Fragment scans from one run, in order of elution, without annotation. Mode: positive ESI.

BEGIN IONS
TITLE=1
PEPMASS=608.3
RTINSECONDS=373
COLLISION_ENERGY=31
266.7 3
557.5 5
558.4 4
559.5 15
574.7 5
575.7 4
588.6 15
589.3 62
590.2 82
591.3 100
END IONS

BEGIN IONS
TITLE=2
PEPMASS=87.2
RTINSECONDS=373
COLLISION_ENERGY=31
55.1 100
57.2 9
69.1 66
END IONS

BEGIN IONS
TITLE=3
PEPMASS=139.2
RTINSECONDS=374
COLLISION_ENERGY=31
107.1 60
121.1 100
125.1 11
139.0 11
END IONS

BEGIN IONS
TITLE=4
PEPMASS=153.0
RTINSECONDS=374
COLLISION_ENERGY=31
121.1 100
135.1 11
139.0 20
END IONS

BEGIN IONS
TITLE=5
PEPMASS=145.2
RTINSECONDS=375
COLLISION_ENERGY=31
85.1 100
86.1 6
99.1 3
103.2 6
127.1 52
END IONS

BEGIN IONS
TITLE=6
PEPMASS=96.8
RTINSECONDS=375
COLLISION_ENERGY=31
55.2 100
57.4 6
68.3 36
69.2 56
78.2 11
79.2 32
END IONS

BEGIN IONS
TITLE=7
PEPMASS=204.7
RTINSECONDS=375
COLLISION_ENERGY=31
60.2 5
126.0 5
145.1 6
154.1 5
158.1 7
159.1 5
160.3 7
161.0 63
169.1 12
170.1 16
172.0 15
173.0 16
175.1 4
176.1 5
177.1 8
179.0 15
186.1 100
187.1 86
END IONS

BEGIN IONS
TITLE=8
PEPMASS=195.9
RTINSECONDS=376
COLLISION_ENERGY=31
163.9 100
178.1 3
END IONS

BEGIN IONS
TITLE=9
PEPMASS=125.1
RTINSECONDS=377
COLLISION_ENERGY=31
93.1 7
107.0 100
125.0 6
END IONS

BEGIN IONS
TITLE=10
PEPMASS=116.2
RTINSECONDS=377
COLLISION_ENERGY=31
70.1 100
84.0 33
END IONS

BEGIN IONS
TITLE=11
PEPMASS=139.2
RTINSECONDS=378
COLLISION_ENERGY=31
107.1 57
121.0 100
125.0 10
139.0 11
END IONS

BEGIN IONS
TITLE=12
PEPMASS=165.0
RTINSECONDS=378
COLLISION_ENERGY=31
118.0 22
132.0 96
133.0 100
134.0 55
135.0 4
149.9 5
END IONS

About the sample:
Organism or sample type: Rattus norvegicus
Mass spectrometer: Thermo Q Exactive Orbitrap
Method: positive mode, reversed phase C18-PFP
Material: brain tissue
Sample: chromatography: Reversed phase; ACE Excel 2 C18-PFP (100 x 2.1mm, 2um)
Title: Cocaine administration and withdrawal
